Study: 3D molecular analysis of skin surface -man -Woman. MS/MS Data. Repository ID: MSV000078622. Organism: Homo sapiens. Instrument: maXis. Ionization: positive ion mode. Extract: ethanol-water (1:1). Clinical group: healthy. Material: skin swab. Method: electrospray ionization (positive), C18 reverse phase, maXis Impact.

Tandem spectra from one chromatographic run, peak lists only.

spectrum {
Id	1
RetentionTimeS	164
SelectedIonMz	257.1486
mz	rel. int. [%]
204.074	100
191.178	73
187.114	67
203.105	64
186.972	57
202.091	56
184.131	54
196.995	54
197.076	54
95.082	53
191.966	53
199.092	53
115.100	52
148.068	52
}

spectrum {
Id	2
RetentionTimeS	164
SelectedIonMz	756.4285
mz	rel. int. [%]
500.270	100
499.218	95
501.273	90
726.745	89
167.063	69
621.999	66
136.075	65
272.127	64
307.010	60
549.165	58
619.629	57
693.097	57
752.310	55
249.113	54
}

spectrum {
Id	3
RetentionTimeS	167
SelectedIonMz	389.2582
mz	rel. int. [%]
195.072	100
230.114	96
215.046	76
167.072	74
219.102	69
172.043	65
299.087	65
105.067	62
129.066	61
346.091	61
170.024	60
213.088	58
386.226	57
136.024	56
}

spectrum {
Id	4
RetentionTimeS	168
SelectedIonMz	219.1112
mz	rel. int. [%]
174.065	100
155.085	62
201.084	62
128.055	59
141.063	57
209.099	54
124.998	52
186.072	49
115.051	48
146.116	48
131.000	47
188.078	47
189.085	46
128.983	45
}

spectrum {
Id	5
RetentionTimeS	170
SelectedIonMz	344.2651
mz	rel. int. [%]
181.049	100
213.158	47
228.007	44
160.127	32
269.135	29
100.039	27
187.024	26
143.992	26
312.667	26
325.198	25
203.072	25
276.147	25
327.093	25
342.204	25
}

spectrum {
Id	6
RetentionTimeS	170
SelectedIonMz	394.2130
mz	rel. int. [%]
392.182	100
120.078	97
322.142	92
179.118	86
245.074	76
333.047	73
192.040	69
273.083	69
267.098	68
276.144	68
133.067	65
159.094	65
305.053	65
130.061	63
}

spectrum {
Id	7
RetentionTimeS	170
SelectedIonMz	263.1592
mz	rel. int. [%]
261.133	100
231.064	70
121.035	69
175.106	69
245.174	69
136.124	64
194.961	61
222.084	61
151.113	60
251.067	60
222.963	59
169.091	58
150.095	55
219.140	55
}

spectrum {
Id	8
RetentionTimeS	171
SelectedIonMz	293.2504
mz	rel. int. [%]
160.131	100
251.171	18
140.107	16
132.991	15
236.064	15
241.109	15
155.107	15
260.106	15
110.978	14
144.073	14
272.932	14
216.063	14
184.085	14
123.080	14
}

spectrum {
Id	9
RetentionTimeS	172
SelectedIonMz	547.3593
mz	rel. int. [%]
221.139	100
133.085	82
545.199	72
177.112	55
504.335	46
486.257	46
178.121	45
183.958	44
239.154	41
369.097	40
527.482	39
323.095	38
487.205	38
544.785	38
}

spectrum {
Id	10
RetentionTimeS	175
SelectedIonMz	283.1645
mz	rel. int. [%]
281.137	100
207.098	69
123.040	62
121.066	41
266.029	40
188.116	40
263.131	40
233.095	38
223.108	37
241.047	37
251.124	37
110.074	36
138.027	36
224.117	36
}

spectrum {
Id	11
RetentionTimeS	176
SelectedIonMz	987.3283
mz	rel. int. [%]
505.127	100
506.135	31
198.094	21
855.086	21
293.178	20
534.162	20
959.436	20
961.878	20
871.347	19
181.062	19
503.146	19
985.757	19
249.116	18
261.098	18
}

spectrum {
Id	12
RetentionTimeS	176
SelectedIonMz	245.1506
mz	rel. int. [%]
211.130	100
170.114	59
149.094	54
227.123	53
127.073	52
197.064	49
228.136	47
189.106	45
203.088	45
107.086	43
193.050	42
181.119	41
222.989	38
153.091	37
}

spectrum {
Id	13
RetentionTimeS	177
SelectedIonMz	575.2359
mz	rel. int. [%]
558.489	100
323.154	91
524.297	75
532.214	65
565.971	64
572.316	64
339.184	62
455.088	62
561.303	60
253.124	59
471.221	58
563.042	58
429.204	57
257.200	52
}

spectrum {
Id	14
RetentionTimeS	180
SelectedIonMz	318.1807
mz	rel. int. [%]
307.177	100
275.070	63
292.896	45
283.126	44
135.118	43
293.077	43
254.139	42
227.166	40
188.095	39
229.075	39
312.199	39
174.125	38
283.156	38
284.074	38
}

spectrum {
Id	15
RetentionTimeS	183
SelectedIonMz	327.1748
mz	rel. int. [%]
133.083	100
265.166	64
144.074	62
137.059	49
295.143	45
178.115	45
184.996	44
236.021	43
163.021	42
102.066	40
163.079	40
124.074	39
188.097	39
131.027	38
}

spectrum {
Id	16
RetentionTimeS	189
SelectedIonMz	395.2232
mz	rel. int. [%]
177.110	100
138.100	83
392.689	83
393.196	79
169.091	76
231.122	72
232.127	71
269.166	69
322.999	65
153.060	64
180.052	63
182.055	61
341.221	61
193.043	60
}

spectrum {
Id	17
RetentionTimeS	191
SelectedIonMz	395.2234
mz	rel. int. [%]
393.183	100
91.058	76
121.106	75
361.237	70
290.120	65
252.106	56
241.063	55
289.009	54
337.167	52
392.686	52
347.184	51
359.212	51
152.037	50
310.079	50
}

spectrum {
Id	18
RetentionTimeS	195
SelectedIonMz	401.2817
mz	rel. int. [%]
395.225	100
392.747	31
384.230	29
395.725	26
396.230	15
166.091	13
177.113	12
393.249	12
399.197	11
232.128	10
373.215	10
221.142	10
265.164	9
298.172	9
}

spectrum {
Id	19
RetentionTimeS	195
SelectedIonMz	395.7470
mz	rel. int. [%]
384.735	100
384.234	43
188.099	40
133.084	33
393.249	33
177.107	31
166.090	25
254.138	25
306.772	25
199.124	24
276.154	24
244.146	23
292.712	23
391.240	23
}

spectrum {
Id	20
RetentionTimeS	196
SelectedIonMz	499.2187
mz	rel. int. [%]
151.035	100
405.067	73
232.941	72
471.774	71
481.796	69
494.281	65
108.056	64
433.209	64
455.313	64
459.105	64
172.036	62
181.055	62
406.121	58
431.706	56
}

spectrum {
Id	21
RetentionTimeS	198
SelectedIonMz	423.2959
mz	rel. int. [%]
417.238	100
414.761	63
417.738	34
406.246	22
415.261	20
415.761	19
406.743	18
133.083	15
298.684	9
144.076	9
102.064	8
277.097	7
232.125	7
395.222	7
}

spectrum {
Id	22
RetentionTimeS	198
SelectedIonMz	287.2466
mz	rel. int. [%]
184.167	100
146.065	35
148.987	33
158.993	32
193.992	32
222.093	32
284.299	31
153.064	29
94.904	28
233.208	28
285.152	28
239.012	26
239.233	25
185.175	24
}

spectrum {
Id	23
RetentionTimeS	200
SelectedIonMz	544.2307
mz	rel. int. [%]
181.048	100
185.078	56
343.100	49
525.291	29
325.086	23
219.122	20
142.024	20
199.059	20
159.104	19
243.165	19
186.083	19
112.090	19
103.053	18
105.069	18
}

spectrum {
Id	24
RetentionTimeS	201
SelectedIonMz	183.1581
mz	rel. int. [%]
156.137	100
181.053	22
153.047	17
140.961	17
155.934	16
96.942	15
141.960	15
142.102	14
143.997	13
157.138	13
168.104	13
165.091	12
125.934	10
155.026	9
}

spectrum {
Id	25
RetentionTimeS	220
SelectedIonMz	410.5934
mz	rel. int. [%]
177.110	100
133.085	99
199.127	70
221.138	69
210.118	66
243.146	60
188.101	44
265.165	41
155.097	38
254.142	36
317.117	25
102.066	24
331.191	23
287.192	23
}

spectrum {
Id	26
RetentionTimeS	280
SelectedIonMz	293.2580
mz	rel. int. [%]
160.132	100
165.075	23
162.057	22
211.075	21
192.048	20
161.138	19
237.212	19
168.052	18
175.106	18
291.158	17
140.105	16
264.198	16
115.051	16
158.063	15
}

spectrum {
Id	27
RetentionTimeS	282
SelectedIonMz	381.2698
mz	rel. int. [%]
239.086	100
343.216	95
169.062	84
321.255	84
321.041	81
343.111	81
176.015	77
189.046	75
338.176	75
379.178	75
340.181	74
319.147	72
135.074	70
241.025	67
}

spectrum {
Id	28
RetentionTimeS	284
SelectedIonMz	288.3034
mz	rel. int. [%]
286.291	100
241.236	76
241.130	72
239.113	61
237.215	57
194.983	56
161.057	55
272.263	54
191.098	52
270.288	52
203.099	51
176.065	50
225.788	50
271.190	48
}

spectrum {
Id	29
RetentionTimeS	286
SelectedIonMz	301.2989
mz	rel. int. [%]
240.229	100
254.243	71
261.118	57
175.079	54
183.171	45
242.963	44
258.113	44
183.135	41
299.310	41
239.159	40
299.110	37
168.119	36
258.209	36
240.988	35
}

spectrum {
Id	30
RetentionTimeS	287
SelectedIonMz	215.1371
mz	rel. int. [%]
184.106	100
91.894	86
172.171	86
95.885	60
}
